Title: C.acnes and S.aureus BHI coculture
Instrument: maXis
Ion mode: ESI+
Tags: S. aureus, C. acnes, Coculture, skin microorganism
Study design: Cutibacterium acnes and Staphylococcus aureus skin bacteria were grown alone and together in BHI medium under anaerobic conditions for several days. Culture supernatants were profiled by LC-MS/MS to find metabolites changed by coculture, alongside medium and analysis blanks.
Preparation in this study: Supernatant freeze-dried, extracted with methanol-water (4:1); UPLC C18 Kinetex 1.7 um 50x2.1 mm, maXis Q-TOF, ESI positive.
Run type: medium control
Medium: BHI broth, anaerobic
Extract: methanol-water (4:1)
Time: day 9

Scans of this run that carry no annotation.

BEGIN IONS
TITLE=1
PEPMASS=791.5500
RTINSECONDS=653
791.5470 100
311.2931 8
312.2970 6
229.1554 4
466.1736 4
336.1971 4
789.5056 3
237.0753 3
787.5013 3
126.0674 3
384.2088 3
731.4042 3
233.1257 3
529.2095 3
END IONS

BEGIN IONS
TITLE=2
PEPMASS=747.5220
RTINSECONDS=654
747.5217 100
311.2922 7
312.3009 4
745.4958 3
438.1741 3
313.2991 3
311.1829 2
391.0633 2
261.0978 2
230.1126 2
328.1133 2
216.1200 2
320.3370 2
161.0178 2
END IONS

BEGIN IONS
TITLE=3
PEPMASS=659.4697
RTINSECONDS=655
659.4686 100
132.0991 4
311.0771 4
109.0654 3
287.1373 3
327.0612 3
370.1097 3
213.0340 3
118.0865 3
223.1234 3
657.4696 3
203.0593 3
408.1539 3
231.1952 3
END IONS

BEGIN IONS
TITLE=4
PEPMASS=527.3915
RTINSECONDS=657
527.3918 100
269.1085 7
525.2020 6
261.0932 6
249.0930 5
525.3753 5
170.0428 5
180.1065 4
205.0634 4
385.0643 4
257.0909 3
209.1726 3
295.0881 3
247.9806 3
END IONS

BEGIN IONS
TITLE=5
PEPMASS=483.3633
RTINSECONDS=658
483.3635 100
226.2144 6
228.0872 6
301.0674 6
118.0896 5
96.0826 5
131.9989 5
226.0163 5
98.0628 5
226.0648 5
309.0957 5
130.0590 4
198.0939 4
258.1904 4
END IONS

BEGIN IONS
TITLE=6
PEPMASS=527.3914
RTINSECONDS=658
527.3894 100
269.1116 11
524.5985 10
261.0939 8
525.3707 8
525.1844 7
317.1285 7
197.0795 5
243.1291 5
381.2905 5
246.1178 5
150.1438 5
165.1371 5
227.1047 5
END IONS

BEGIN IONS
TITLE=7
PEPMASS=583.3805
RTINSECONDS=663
583.3809 100
319.1354 32
558.0065 12
282.2808 11
525.3653 9
539.2885 5
120.0671 5
541.1902 5
420.1896 5
338.1358 5
155.0709 5
247.9821 5
109.1018 5
538.1476 5
END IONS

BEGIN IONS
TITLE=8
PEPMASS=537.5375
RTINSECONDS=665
282.2792 100
283.2798 15
299.3058 13
275.1098 12
281.2989 9
499.2802 6
253.0454 4
284.2941 3
535.2926 3
310.2924 3
300.3106 3
226.0100 2
308.1189 2
402.1168 2
END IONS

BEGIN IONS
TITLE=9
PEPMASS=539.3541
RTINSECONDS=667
282.2791 100
539.3588 55
283.2839 31
275.1105 23
281.2959 16
299.3037 12
499.2721 10
309.1020 4
537.3183 4
500.2665 4
165.0485 3
310.3235 3
445.2607 3
424.1032 3
END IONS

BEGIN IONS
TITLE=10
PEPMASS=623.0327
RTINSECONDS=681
540.0059 100
623.0327 85
558.0171 36
477.9915 36
393.9674 26
351.9575 18
541.0085 17
455.9890 15
475.9972 14
415.9738 14
331.9554 13
289.9419 13
457.9796 7
349.9637 7
END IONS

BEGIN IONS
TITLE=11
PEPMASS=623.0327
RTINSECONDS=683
623.0325 100
540.0052 85
477.9897 29
558.0166 25
475.9953 23
393.9688 20
455.9877 15
415.9771 14
413.9746 13
541.0139 12
351.9566 11
457.9830 10
331.9513 9
395.9674 8
END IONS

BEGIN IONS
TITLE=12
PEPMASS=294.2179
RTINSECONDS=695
249.1579 100
294.2172 39
221.1632 32
158.0582 32
125.0715 17
247.1441 16
130.0633 14
201.0979 14
137.0731 13
250.1672 12
162.0895 10
193.1320 9
219.1486 7
292.2110 6
END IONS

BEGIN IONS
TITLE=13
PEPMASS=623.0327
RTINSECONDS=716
623.0296 100
540.0032 93
455.9888 39
477.9899 29
393.9713 28
558.0184 27
475.9983 24
541.0073 20
289.9405 20
269.9316 18
331.9545 17
413.9720 17
351.9715 13
415.9705 11
END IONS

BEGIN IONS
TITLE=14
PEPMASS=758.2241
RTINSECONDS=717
299.0614 100
359.0277 70
239.0949 57
167.0564 45
355.0696 34
415.0394 26
360.0310 24
300.0621 23
225.0410 23
429.0883 20
285.0098 15
361.0224 14
416.0378 14
301.0633 13
END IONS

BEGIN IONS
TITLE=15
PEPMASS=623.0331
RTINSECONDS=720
540.0062 100
623.0323 87
558.0109 42
477.9895 40
331.9537 37
475.9960 30
415.9718 26
455.9830 22
393.9725 19
413.9798 17
351.9602 16
290.9260 13
457.9836 13
291.9467 12
END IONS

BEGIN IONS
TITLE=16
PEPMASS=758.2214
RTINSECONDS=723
299.0616 100
359.0283 52
239.0952 44
167.0552 34
355.0687 29
225.0427 29
415.0381 26
300.0623 25
281.0507 15
429.0915 14
301.0593 14
361.0281 12
360.0305 12
356.0693 11
END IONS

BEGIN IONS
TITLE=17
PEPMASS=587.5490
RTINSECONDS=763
587.5471 100
247.9936 10
211.1119 6
279.1324 5
95.0859 5
176.0685 5
455.1147 4
442.2456 4
136.0661 4
585.3965 4
298.1630 4
370.1417 4
415.1293 4
379.1635 4
END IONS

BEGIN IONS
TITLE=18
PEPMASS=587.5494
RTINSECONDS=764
587.5521 100
170.0574 5
387.1630 5
204.0665 4
369.1295 4
209.1184 3
427.1919 3
489.2021 3
361.1123 3
394.1359 3
401.2303 3
208.9088 3
217.0741 3
END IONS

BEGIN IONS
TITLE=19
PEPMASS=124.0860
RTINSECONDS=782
124.0853 100
107.0605 19
108.0648 5
104.0505 4
END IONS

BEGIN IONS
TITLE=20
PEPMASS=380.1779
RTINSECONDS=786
336.2275 100
291.1699 66
279.1697 33
234.1135 31
237.1241 25
236.1231 23
337.1386 21
279.0923 16
238.1245 16
292.1767 16
213.1197 14
174.0980 14
126.0893 13
180.1000 13
END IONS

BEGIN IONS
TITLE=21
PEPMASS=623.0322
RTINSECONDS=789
623.0323 100
540.0068 94
477.9889 41
558.0171 35
475.9933 23
393.9695 22
455.9880 19
413.9768 17
541.0092 13
415.9730 12
331.9520 11
351.9603 8
457.9851 7
289.9439 7
END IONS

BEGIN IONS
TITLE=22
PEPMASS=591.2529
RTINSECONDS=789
243.1350 100
215.1365 24
152.0540 22
259.0949 18
356.2206 18
244.1356 17
148.0586 17
213.0835 13
229.1547 13
201.1219 10
574.1752 10
516.2058 10
482.1884 10
454.1898 9
END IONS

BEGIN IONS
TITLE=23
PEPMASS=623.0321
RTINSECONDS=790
623.0315 100
540.0055 94
477.9890 40
558.0171 36
475.9933 23
455.9874 21
393.9708 20
415.9719 16
413.9777 15
331.9549 13
541.0083 12
289.9434 8
351.9599 8
457.9818 6
END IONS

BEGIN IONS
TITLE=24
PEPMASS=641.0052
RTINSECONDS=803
602.0266 100
622.0240 34
212.1162 32
116.0688 29
329.1877 28
539.9927 27
150.0521 25
390.2020 24
355.1467 24
167.0802 23
498.2755 22
216.1010 22
173.1338 21
263.1680 20
END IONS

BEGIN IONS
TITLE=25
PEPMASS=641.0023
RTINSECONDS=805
602.0141 100
152.0576 84
622.0384 47
244.1244 43
531.5089 31
323.1747 25
367.1906 25
123.0932 25
156.0962 25
342.8991 23
182.0864 23
501.3515 23
640.9988 23
239.0957 22
END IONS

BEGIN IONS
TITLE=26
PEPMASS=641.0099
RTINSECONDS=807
602.0247 100
622.0224 98
540.0017 39
129.1012 33
497.8494 31
152.0563 31
623.0430 28
577.5836 27
437.1931 23
231.0957 22
137.0760 21
217.0892 21
238.1050 21
426.0288 21
END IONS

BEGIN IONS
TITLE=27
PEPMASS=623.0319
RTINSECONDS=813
540.0055 100
623.0303 96
477.9886 39
558.0165 32
393.9697 23
475.9930 21
455.9862 21
413.9762 15
415.9712 13
541.0080 12
331.9522 12
351.9590 8
457.9814 6
289.9427 6
END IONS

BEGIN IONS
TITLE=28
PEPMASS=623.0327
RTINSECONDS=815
623.0302 100
540.0046 96
477.9881 37
558.0151 32
393.9701 25
475.9938 23
455.9860 19
415.9719 14
413.9751 13
331.9537 12
541.0092 11
351.9597 8
457.9820 6
289.9427 6
END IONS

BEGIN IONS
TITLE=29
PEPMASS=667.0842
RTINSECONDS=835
622.0300 100
623.0380 17
152.0551 11
540.0042 11
239.0963 4
312.1551 4
307.0407 4
192.0555 3
383.9984 3
251.9838 3
624.0290 3
413.9703 3
415.9649 3
558.0139 2
END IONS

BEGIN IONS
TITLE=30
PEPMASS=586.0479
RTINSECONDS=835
558.0156 100
152.0568 70
586.0505 27
496.0007 12
475.9905 11
559.0130 8
349.9655 7
310.9961 7
229.1548 6
102.0557 6
527.1546 6
141.1038 6
204.9735 5
393.1586 5
END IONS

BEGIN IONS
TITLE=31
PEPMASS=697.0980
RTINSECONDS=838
622.0302 100
540.0131 12
623.0305 10
152.0583 7
477.9902 6
558.0206 4
230.1082 3
300.1162 3
321.1597 3
393.9633 2
306.1870 2
420.0350 2
479.2211 2
624.0440 2
END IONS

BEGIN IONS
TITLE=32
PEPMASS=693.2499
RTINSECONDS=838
622.0312 100
623.0281 12
321.1518 11
478.2021 11
367.1395 6
322.1591 5
540.0148 5
450.2036 5
344.1878 4
349.1660 4
204.0838 4
481.2704 4
412.0205 4
413.9754 3
END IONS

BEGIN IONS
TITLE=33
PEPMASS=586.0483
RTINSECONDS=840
558.0144 100
152.0545 39
586.0534 31
475.9888 13
494.0121 12
411.9791 8
227.0641 8
213.0911 7
455.9846 7
329.9569 6
203.0657 6
420.0338 6
273.0838 6
244.1247 6
END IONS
